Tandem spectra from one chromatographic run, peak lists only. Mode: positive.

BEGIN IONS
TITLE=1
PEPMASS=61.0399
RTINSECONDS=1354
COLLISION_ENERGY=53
61.0845 78
61.0778 11
61.0399 100
61.0286 40
END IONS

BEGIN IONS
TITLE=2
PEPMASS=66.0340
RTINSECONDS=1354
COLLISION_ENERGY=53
66.0341 100
51.8167 3
END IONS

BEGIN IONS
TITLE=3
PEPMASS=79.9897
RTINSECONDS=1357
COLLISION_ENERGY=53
61.6171 94
54.9919 75
52.0184 100
51.1981 90
50.1501 86
END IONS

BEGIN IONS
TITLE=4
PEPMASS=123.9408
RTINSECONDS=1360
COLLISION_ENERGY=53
109.0528 23
92.0012 18
77.0912 100
59.0679 21
END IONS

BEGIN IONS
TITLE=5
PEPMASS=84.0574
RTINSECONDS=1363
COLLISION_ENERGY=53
84.0559 100
78.0201 50
56.0500 78
END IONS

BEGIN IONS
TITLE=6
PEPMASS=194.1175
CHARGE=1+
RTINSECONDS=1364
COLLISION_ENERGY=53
194.1177 100
149.0598 32
135.0442 93
107.0493 89
95.0491 25
92.0039 37
58.0655 34
END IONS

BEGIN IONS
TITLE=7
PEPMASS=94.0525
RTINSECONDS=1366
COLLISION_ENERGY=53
75.5841 83
65.7095 100
59.7445 83
54.3101 95
52.0185 84
END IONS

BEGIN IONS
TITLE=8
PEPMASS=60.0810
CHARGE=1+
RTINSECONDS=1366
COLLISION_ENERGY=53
60.0811 100
60.0560 2
60.0447 6
END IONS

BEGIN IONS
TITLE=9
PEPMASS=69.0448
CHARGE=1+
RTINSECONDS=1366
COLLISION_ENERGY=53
69.0449 100
64.2516 1
63.1453 1
57.7631 1
52.6491 1
END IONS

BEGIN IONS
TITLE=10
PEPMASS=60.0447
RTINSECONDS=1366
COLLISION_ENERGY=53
60.0811 100
60.0559 2
60.0448 6
END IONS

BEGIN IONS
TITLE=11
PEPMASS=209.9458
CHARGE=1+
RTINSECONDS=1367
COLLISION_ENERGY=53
120.8861 70
107.0704 100
79.0021 71
58.9660 66
END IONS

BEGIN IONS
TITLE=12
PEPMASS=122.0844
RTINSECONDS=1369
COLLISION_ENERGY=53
122.0846 20
105.0702 7
75.0757 100
END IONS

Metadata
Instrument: Thermo Q Exactive Orbitrap
This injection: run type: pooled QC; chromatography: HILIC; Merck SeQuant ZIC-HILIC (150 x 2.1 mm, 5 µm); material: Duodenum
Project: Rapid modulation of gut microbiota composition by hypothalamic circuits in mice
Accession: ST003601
